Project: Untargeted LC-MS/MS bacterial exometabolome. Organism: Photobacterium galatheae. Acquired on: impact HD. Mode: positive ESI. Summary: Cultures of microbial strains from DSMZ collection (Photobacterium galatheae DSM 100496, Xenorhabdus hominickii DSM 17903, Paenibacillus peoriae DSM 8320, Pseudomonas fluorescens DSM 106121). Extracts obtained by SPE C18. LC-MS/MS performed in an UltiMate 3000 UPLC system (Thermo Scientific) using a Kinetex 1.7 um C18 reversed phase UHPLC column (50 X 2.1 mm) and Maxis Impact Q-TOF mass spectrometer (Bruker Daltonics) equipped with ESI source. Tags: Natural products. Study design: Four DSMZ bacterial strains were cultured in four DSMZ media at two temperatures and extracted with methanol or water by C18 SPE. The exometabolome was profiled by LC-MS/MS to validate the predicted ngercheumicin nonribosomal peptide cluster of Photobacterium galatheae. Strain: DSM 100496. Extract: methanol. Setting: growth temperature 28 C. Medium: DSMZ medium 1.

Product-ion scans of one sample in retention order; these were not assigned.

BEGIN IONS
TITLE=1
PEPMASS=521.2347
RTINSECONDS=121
70.014 2
107.006 3
136.038 12
155.048 6
233.105 4
261.103 100
262.107 18
519.247 4
END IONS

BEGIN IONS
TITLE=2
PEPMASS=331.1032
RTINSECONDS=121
70.014 2
84.033 4
104.990 23
105.993 4
110.028 4
120.044 3
130.028 2
141.069 2
149.025 100
150.030 6
155.026 3
155.046 4
185.080 2
239.059 11
END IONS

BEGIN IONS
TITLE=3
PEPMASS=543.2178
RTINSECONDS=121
70.013 4
120.040 2
127.048 4
129.065 3
136.038 6
155.047 7
156.049 2
189.058 6
197.101 7
229.095 3
230.091 3
240.113 3
244.106 2
244.146 2
260.106 3
261.103 6
279.046 2
283.087 100
284.090 18
285.088 2
286.157 3
299.118 2
308.189 2
540.287 4
541.304 16
END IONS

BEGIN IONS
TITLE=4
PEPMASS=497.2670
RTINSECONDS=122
70.013 10
86.049 4
110.028 3
127.048 62
128.052 4
129.064 4
136.038 4
155.048 100
156.049 9
169.102 9
187.079 52
188.082 5
189.057 3
197.101 13
198.103 3
202.018 5
212.079 4
220.031 3
226.094 3
226.133 9
227.079 4
229.095 5
236.116 13
240.111 3
244.107 43
245.112 5
254.130 14
283.158 4
286.123 3
298.098 3
301.096 3
311.154 13
319.109 42
320.114 6
455.217 3
497.266 16
END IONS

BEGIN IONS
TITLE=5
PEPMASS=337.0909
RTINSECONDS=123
70.013 8
83.994 7
84.033 9
98.930 100
103.012 6
107.006 11
110.029 14
116.945 43
120.040 13
124.048 5
125.033 6
129.060 6
134.959 31
136.036 7
151.086 12
152.972 18
159.039 5
160.969 12
188.045 6
197.100 8
253.068 10
261.104 21
267.084 7
271.078 12
272.074 5
279.100 6
289.089 37
292.969 10
295.079 8
297.103 8
307.099 6
313.089 26
315.121 14
331.102 51
332.111 6
337.092 24
END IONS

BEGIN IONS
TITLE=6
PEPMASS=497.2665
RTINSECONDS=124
70.013 10
120.041 2
127.048 53
128.051 6
129.064 2
136.037 6
155.048 100
156.049 11
169.102 11
183.082 2
187.079 52
188.083 4
197.100 9
202.022 4
208.118 2
212.078 4
226.129 4
227.082 4
229.095 4
236.115 8
244.107 35
245.112 6
254.130 12
277.093 3
283.159 5
286.121 3
301.093 5
311.154 11
312.159 3
319.109 37
320.110 5
335.093 3
408.218 2
440.245 4
455.215 4
497.268 16
END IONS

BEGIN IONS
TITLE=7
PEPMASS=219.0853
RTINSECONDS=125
71.898 4
98.931 100
100.929 3
116.945 53
118.979 2
132.921 2
134.959 34
144.045 2
150.932 2
152.972 23
160.969 2
176.976 2
214.996 3
END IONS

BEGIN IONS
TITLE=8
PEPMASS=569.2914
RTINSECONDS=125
70.013 6
86.012 7
86.048 4
127.048 29
128.050 3
132.027 19
143.046 24
155.048 60
156.050 6
171.045 48
172.048 6
176.960 3
183.121 6
189.059 5
194.971 6
212.077 5
212.986 4
229.094 3
240.148 6
245.091 100
246.094 13
250.133 10
268.146 5
286.122 11
297.175 3
302.117 44
303.121 5
325.171 8
329.066 3
331.104 6
333.038 7
375.051 6
410.232 4
438.225 4
456.207 4
569.293 26
END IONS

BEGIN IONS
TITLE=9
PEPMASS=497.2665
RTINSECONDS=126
70.013 8
86.012 2
110.030 2
115.046 2
127.048 59
128.050 5
129.064 4
136.039 9
155.048 100
156.050 4
169.101 7
171.048 2
187.079 45
188.084 4
189.058 3
197.101 18
201.096 3
202.017 3
212.076 6
225.100 3
226.093 3
226.130 9
227.078 3
229.097 4
236.116 10
244.107 35
245.111 4
254.130 8
279.077 2
283.162 3
286.120 3
311.155 13
319.110 27
320.112 4
335.097 3
497.268 14
END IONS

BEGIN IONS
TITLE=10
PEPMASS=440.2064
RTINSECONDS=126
70.013 37
84.033 4
86.012 5
86.050 4
110.031 7
115.045 3
120.040 9
127.048 13
130.027 13
132.029 5
136.037 4
141.030 5
143.046 4
155.048 14
156.042 3
169.028 10
169.102 100
170.031 4
170.107 8
171.044 6
173.062 6
183.047 11
187.080 6
189.059 4
197.101 45
198.102 5
226.094 4
226.136 5
230.089 4
238.094 7
261.105 5
266.094 51
267.099 7
272.144 7
337.172 48
338.176 9
END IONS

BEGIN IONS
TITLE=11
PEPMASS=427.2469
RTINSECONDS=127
70.013 24
86.050 11
98.015 9
98.932 4
110.030 7
120.041 4
126.015 10
127.049 7
129.065 10
130.024 4
155.048 10
167.087 6
169.101 4
173.060 6
175.085 5
183.119 32
184.124 6
189.060 3
195.084 7
197.101 14
198.104 8
199.083 4
211.118 22
212.121 5
213.094 3
217.093 100
218.095 9
227.114 4
228.114 4
289.089 3
296.143 4
314.155 78
315.160 11
331.108 4
343.102 5
361.116 13
END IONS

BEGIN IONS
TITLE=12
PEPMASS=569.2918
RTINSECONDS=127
70.013 6
86.013 5
86.048 3
110.029 3
127.048 32
128.050 3
129.064 2
132.028 16
143.046 25
155.048 56
156.050 7
171.045 45
171.079 2
172.048 5
183.119 6
189.059 8
212.078 2
229.094 4
240.147 5
245.091 100
246.094 15
250.134 7
268.114 3
268.146 6
286.121 10
297.175 4
302.119 41
303.120 7
325.172 9
326.177 3
333.037 4
375.054 3
410.232 4
438.226 3
456.202 3
569.292 28
END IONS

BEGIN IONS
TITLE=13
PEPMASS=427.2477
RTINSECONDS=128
70.013 28
84.034 5
86.011 4
86.049 21
98.017 5
98.929 5
101.026 4
110.028 6
116.944 4
120.039 4
126.016 7
127.047 8
129.064 12
137.045 4
150.057 4
155.047 7
167.122 5
169.102 5
183.086 4
183.119 40
195.084 6
197.073 4
197.101 17
198.104 4
211.119 15
216.103 4
217.093 100
218.095 15
227.114 5
228.122 5
229.128 4
314.156 77
315.159 13
343.108 4
361.117 15
427.247 4
END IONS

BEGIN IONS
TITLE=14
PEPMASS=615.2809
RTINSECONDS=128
70.014 5
84.033 4
129.064 15
150.024 13
155.048 4
181.067 5
189.058 2
197.100 3
209.067 8
222.100 5
223.084 2
240.112 17
241.114 2
247.089 100
248.093 13
249.089 3
286.121 4
323.155 2
333.140 2
337.176 2
351.155 14
352.154 3
358.130 5
369.165 15
370.165 3
376.145 3
466.222 3
612.309 4
615.283 28
END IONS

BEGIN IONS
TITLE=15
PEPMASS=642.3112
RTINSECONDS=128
70.013 27
115.046 14
127.047 37
155.046 63
169.102 97
170.104 15
189.059 15
197.101 29
217.093 96
218.095 15
224.080 26
229.095 12
242.091 18
252.076 22
254.127 27
256.109 35
270.088 83
271.094 15
274.120 74
323.154 24
324.159 13
341.167 100
342.165 14
369.165 57
370.171 13
380.181 14
398.194 53
399.200 15
426.190 73
427.193 15
470.258 48
471.258 16
527.278 12
598.330 10
640.336 15
642.315 96
END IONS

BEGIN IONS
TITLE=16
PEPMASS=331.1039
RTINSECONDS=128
70.013 5
83.997 3
84.032 5
86.012 2
86.050 7
104.991 26
110.029 6
112.045 2
116.028 2
120.042 5
127.048 3
129.064 4
130.028 3
130.048 4
136.037 3
149.025 100
150.028 14
151.030 2
156.045 3
157.045 3
158.058 4
166.062 2
169.067 3
176.001 3
183.119 2
197.100 4
199.011 2
208.116 2
215.092 2
END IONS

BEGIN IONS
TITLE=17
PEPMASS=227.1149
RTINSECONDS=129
67.997 9
69.003 3
69.018 4
70.013 4
80.000 2
83.996 3
84.033 4
86.012 49
86.049 41
95.998 3
97.017 2
98.004 3
114.013 45
114.050 9
125.033 4
126.007 3
128.068 3
129.062 3
136.075 33
141.028 3
143.045 6
151.013 2
153.031 6
153.105 21
154.088 7
157.995 2
169.030 7
170.037 100
171.043 11
172.105 2
181.104 3
182.088 4
199.117 40
200.121 4
210.086 3
227.116 60
END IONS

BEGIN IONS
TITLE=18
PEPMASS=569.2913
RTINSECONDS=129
70.013 4
86.013 4
110.029 2
127.048 31
128.052 3
132.028 16
143.046 24
155.048 53
156.051 5
171.045 40
172.048 5
183.121 7
189.059 9
212.078 3
229.095 5
240.148 6
244.108 3
245.091 100
246.094 8
247.094 3
250.133 7
268.111 4
268.147 6
286.088 2
286.121 14
287.126 3
297.176 3
302.118 37
303.122 4
325.172 9
343.147 3
410.234 3
438.227 5
456.204 5
474.213 4
569.294 32
END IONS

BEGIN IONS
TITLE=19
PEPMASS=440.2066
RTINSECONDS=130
70.013 49
71.016 4
84.034 6
86.013 4
86.049 6
110.028 4
120.040 7
127.049 12
129.064 4
132.030 4
141.030 6
143.044 7
155.048 17
156.047 4
159.041 3
169.028 14
169.102 100
170.105 7
171.044 4
175.082 4
183.045 17
183.117 6
189.057 4
197.102 26
226.131 5
227.116 4
238.097 14
239.102 4
244.110 5
261.103 5
266.094 81
267.100 11
272.143 11
337.173 59
338.178 12
359.083 3
END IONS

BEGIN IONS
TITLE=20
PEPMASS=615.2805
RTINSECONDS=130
70.014 3
129.063 14
150.023 12
155.047 2
181.067 6
189.056 2
195.087 4
209.066 8
222.100 6
223.089 3
227.077 2
229.095 2
240.113 17
247.090 100
248.092 13
249.086 4
286.123 5
323.154 2
337.173 2
341.168 3
351.153 12
352.153 2
358.131 3
369.165 20
370.171 4
376.143 4
466.223 5
615.281 28
END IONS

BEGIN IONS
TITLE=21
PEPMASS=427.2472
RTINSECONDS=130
70.014 23
86.012 4
86.049 21
98.016 11
98.930 13
110.027 6
116.946 7
120.040 8
126.016 12
129.064 6
130.026 5
134.959 4
150.057 6
155.047 6
156.042 4
175.089 5
182.089 4
183.119 26
187.041 6
195.087 6
197.101 20
198.101 9
211.118 18
216.098 12
217.093 100
218.096 8
227.115 13
228.120 8
314.155 69
315.159 16
319.107 6
343.104 18
343.150 8
344.103 5
361.117 45
362.121 8
END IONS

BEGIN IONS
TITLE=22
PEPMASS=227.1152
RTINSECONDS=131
67.997 9
69.018 2
70.013 4
86.012 48
86.049 34
87.014 3
96.000 2
97.020 2
98.003 2
114.013 52
114.050 18
115.016 4
124.073 3
125.032 4
126.004 4
128.068 3
129.028 3
136.075 38
137.078 5
142.036 3
143.045 8
153.030 6
153.105 29
154.088 7
157.999 6
166.090 2
169.028 6
170.037 100
171.042 13
171.116 2
181.105 4
182.088 5
199.117 43
200.118 3
210.085 3
227.115 70
END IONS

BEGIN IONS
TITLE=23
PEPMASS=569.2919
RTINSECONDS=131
70.013 8
86.012 8
86.049 4
127.048 30
132.028 18
143.045 27
155.048 61
156.049 6
171.046 48
172.046 4
183.118 6
189.058 11
212.078 6
227.115 4
229.097 4
240.149 8
244.107 3
245.091 100
246.094 11
247.092 4
250.133 13
268.143 4
286.084 5
286.121 16
297.176 3
302.118 46
303.120 6
325.172 11
343.150 4
359.078 10
371.180 3
417.172 4
438.227 4
456.203 8
474.214 9
569.294 38
END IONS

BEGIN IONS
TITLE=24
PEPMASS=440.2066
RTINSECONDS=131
70.013 30
83.996 5
86.013 4
86.048 6
110.029 7
127.047 9
129.064 7
136.040 3
141.030 5
143.045 4
155.048 15
156.044 6
169.028 8
169.102 100
170.105 10
173.062 8
175.079 3
183.047 15
183.119 4
187.079 4
189.056 3
197.099 14
198.101 4
226.130 5
227.114 5
238.097 9
244.105 5
261.105 4
266.094 56
267.099 10
272.144 8
337.173 41
338.177 8
359.080 3
361.118 4
365.171 5
END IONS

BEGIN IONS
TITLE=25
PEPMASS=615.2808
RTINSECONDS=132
70.013 6
129.064 15
150.023 10
156.044 2
181.066 6
189.058 4
195.086 3
209.067 7
222.100 6
229.096 2
240.112 16
247.089 100
248.092 13
249.088 5
268.111 2
286.123 6
323.158 3
333.143 3
341.167 3
351.153 11
352.154 2
358.130 5
361.115 3
369.165 19
370.170 3
376.140 3
466.222 3
597.272 2
615.281 29
END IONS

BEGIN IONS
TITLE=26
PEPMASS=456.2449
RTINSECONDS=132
70.013 4
86.013 3
86.049 6
115.045 4
127.047 5
129.064 3
132.064 4
136.039 3
143.045 5
143.082 6
155.047 13
171.045 11
173.061 5
181.067 3
183.119 13
189.094 10
197.100 10
199.117 6
209.067 7
211.117 3
226.092 2
227.115 100
228.118 19
229.128 3
240.124 5
240.146 3
251.092 5
261.103 13
268.119 9
286.157 7
308.121 2
343.159 15
344.161 3
353.205 4
381.201 2
456.250 48
END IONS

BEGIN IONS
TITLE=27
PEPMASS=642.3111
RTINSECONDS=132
70.013 30
115.045 8
127.048 25
155.048 53
156.049 10
169.102 100
189.059 12
197.102 14
199.080 9
214.129 9
217.093 92
218.096 11
224.080 10
242.089 11
252.077 22
254.130 19
256.109 37
270.088 52
271.093 11
274.120 74
275.122 11
284.107 9
323.156 27
341.168 74
342.170 13
351.155 8
369.164 40
380.181 13
398.195 51
399.194 16
426.191 62
427.197 14
470.255 47
471.259 13
527.278 11
642.312 74
END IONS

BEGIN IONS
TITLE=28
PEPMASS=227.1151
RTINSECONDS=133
67.997 15
69.017 3
70.013 7
80.001 4
83.995 3
86.012 60
86.048 41
87.052 2
95.998 5
98.003 4
113.030 4
114.013 53
114.050 18
124.073 7
125.032 5
126.006 4
128.068 3
136.075 37
137.077 2
142.038 3
143.043 6
153.033 5
153.104 30
154.088 4
158.000 7
169.030 9
170.037 100
171.043 10
171.116 3
181.104 8
182.087 3
199.117 39
200.121 5
210.087 2
225.099 3
227.115 77
END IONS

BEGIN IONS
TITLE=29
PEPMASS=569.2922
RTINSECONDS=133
70.013 7
86.012 9
86.049 7
127.048 40
132.027 17
143.046 24
155.048 71
156.050 6
171.045 46
172.048 5
183.119 8
189.058 14
197.101 5
227.115 4
229.095 8
240.149 4
244.106 7
245.091 100
246.094 16
247.092 7
250.134 7
255.126 7
268.111 6
268.145 7
286.085 9
286.121 20
302.118 46
303.122 8
312.152 5
325.172 11
341.064 5
343.146 5
359.079 11
456.204 8
474.216 10
569.295 41
END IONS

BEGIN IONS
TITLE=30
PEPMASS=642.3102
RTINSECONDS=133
70.013 32
115.045 11
127.047 32
155.048 68
169.102 82
170.106 10
189.057 14
197.101 19
214.129 10
217.094 100
218.098 20
224.078 19
226.131 13
229.096 10
244.104 10
252.077 15
254.129 21
256.108 44
270.089 70
272.141 11
274.120 89
284.106 11
286.120 14
323.156 22
341.169 89
342.171 16
369.167 61
380.180 12
398.192 54
399.203 15
426.190 66
427.195 12
470.254 44
527.283 12
640.344 15
642.317 62
END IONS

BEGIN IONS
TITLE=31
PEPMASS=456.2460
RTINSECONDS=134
70.013 4
86.012 3
86.048 5
115.045 3
127.048 3
129.063 3
132.064 3
136.038 4
143.083 3
153.103 2
155.048 6
171.045 6
173.061 3
181.068 3
181.104 4
183.119 5
189.095 4
197.101 9
199.117 5
209.068 4
226.096 2
227.115 100
228.118 18
229.128 4
240.124 4
244.108 3
251.093 4
261.104 16
262.106 3
268.119 6
286.157 3
328.183 2
343.161 9
353.206 2
456.251 27
END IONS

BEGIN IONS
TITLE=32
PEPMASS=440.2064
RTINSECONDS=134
70.013 30
84.034 8
86.012 9
86.048 21
110.027 16
115.046 11
120.040 19
127.048 24
129.064 21
136.038 11
143.046 16
147.078 12
155.047 18
156.043 20
169.030 10
169.102 100
171.044 15
173.062 37
175.088 10
181.068 10
183.047 11
187.079 18
189.058 16
197.062 11
197.099 29
198.102 8
212.076 11
225.093 9
227.113 27
238.098 16
244.108 11
266.093 54
267.094 11
272.147 8
337.175 53
338.172 9
END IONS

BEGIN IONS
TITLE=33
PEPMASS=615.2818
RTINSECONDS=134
86.013 7
127.046 7
129.064 24
150.023 7
155.046 9
156.043 6
171.045 8
181.067 7
189.058 33
197.100 6
209.068 9
222.098 8
227.112 8
229.130 5
240.112 23
244.110 8
247.089 100
248.093 18
249.090 5
256.118 10
286.125 13
301.133 5
342.178 9
344.108 6
351.154 9
358.129 7
361.118 6
362.118 6
369.166 20
370.168 5
466.225 9
575.291 21
612.304 4
612.334 6
613.328 6
615.284 26
END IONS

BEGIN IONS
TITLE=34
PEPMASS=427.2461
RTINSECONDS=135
70.013 27
86.049 19
98.015 12
98.930 25
110.028 14
116.946 11
120.041 13
126.015 10
127.047 18
134.958 12
136.039 7
155.048 24
169.102 16
181.066 8
183.120 32
189.057 7
195.086 9
197.100 50
198.103 38
199.106 7
211.118 26
216.096 14
217.093 100
218.095 15
227.115 42
228.119 33
229.122 8
254.132 9
314.155 75
315.160 16
319.103 6
325.089 7
343.104 28
343.150 6
361.116 53
362.119 8
END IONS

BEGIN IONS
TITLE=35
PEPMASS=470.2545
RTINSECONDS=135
70.014 11
84.033 7
86.013 17
86.049 13
110.029 13
127.047 25
129.063 20
143.046 10
143.082 5
147.079 6
155.047 46
155.085 6
156.046 8
171.044 20
173.061 6
181.105 7
183.048 15
187.079 100
188.082 9
189.058 6
197.102 20
199.117 12
225.099 10
226.093 10
227.115 61
228.116 12
229.095 5
243.112 6
244.107 48
249.101 6
301.092 12
319.102 9
357.165 49
358.167 14
368.174 6
470.258 11
END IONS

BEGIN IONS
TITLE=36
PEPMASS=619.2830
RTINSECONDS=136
120.040 6
129.062 4
141.066 4
180.046 3
183.094 5
189.058 32
223.091 4
227.115 11
247.089 7
248.092 4
256.118 11
260.107 4
284.116 5
289.927 4
291.922 5
309.931 4
331.940 11
342.180 8
351.948 8
370.176 4
386.171 4
393.962 18
413.968 13
415.965 14
455.980 18
457.976 5
475.987 22
477.984 36
540.004 100
541.001 8
558.013 43
559.018 4
575.292 32
576.293 10
616.307 4
619.284 90
END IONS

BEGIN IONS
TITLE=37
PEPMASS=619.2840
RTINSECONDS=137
120.040 4
129.063 3
141.066 5
171.045 3
180.047 4
181.067 3
183.095 5
189.058 35
190.061 3
223.095 8
227.115 8
247.089 6
248.093 4
256.120 8
260.103 5
284.117 4
289.925 3
300.152 4
331.940 6
342.180 9
351.949 5
370.174 3
386.173 5
393.960 12
413.967 9
415.964 8
455.979 11
457.977 4
475.988 14
477.982 25
540.002 61
541.007 5
558.015 21
575.291 34
576.295 11
619.283 100
END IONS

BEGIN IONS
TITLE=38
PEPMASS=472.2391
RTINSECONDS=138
86.012 4
86.049 8
110.029 5
127.048 7
129.064 8
155.049 14
181.069 4
187.079 19
189.058 9
197.101 21
198.100 5
199.117 5
225.099 14
226.099 6
227.115 100
228.118 13
229.131 5
243.111 20
244.109 15
249.100 79
250.104 6
264.105 15
265.083 6
267.113 12
273.110 37
283.080 5
301.091 12
319.103 16
357.165 17
358.167 4
359.167 4
368.173 60
368.674 28
369.172 5
377.179 6
470.256 10
END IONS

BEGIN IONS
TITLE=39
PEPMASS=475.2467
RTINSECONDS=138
70.013 5
84.032 4
86.012 5
86.048 9
110.029 8
120.041 4
127.047 3
129.064 8
130.048 3
155.046 5
156.045 4
175.089 4
181.103 4
183.121 4
199.117 5
221.078 9
227.115 62
228.118 10
229.131 13
249.099 100
250.103 16
251.060 20
255.097 3
264.104 15
265.090 4
267.112 17
273.109 31
283.079 7
301.091 19
302.095 4
303.052 4
319.104 32
320.105 4
362.177 3
368.173 23
368.676 14
END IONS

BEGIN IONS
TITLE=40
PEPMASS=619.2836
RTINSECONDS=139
86.012 3
120.040 4
141.066 5
152.048 3
180.047 3
181.067 2
183.094 6
189.058 36
190.062 2
223.095 5
227.115 3
256.121 3
260.104 3
284.118 4
289.926 3
300.155 3
331.940 3
336.142 2
342.179 9
351.947 3
359.207 3
370.178 2
386.172 4
393.961 6
413.968 4
415.963 4
455.982 7
475.987 7
477.984 12
540.003 36
541.008 3
558.015 12
575.292 30
576.294 11
577.303 2
619.284 100
END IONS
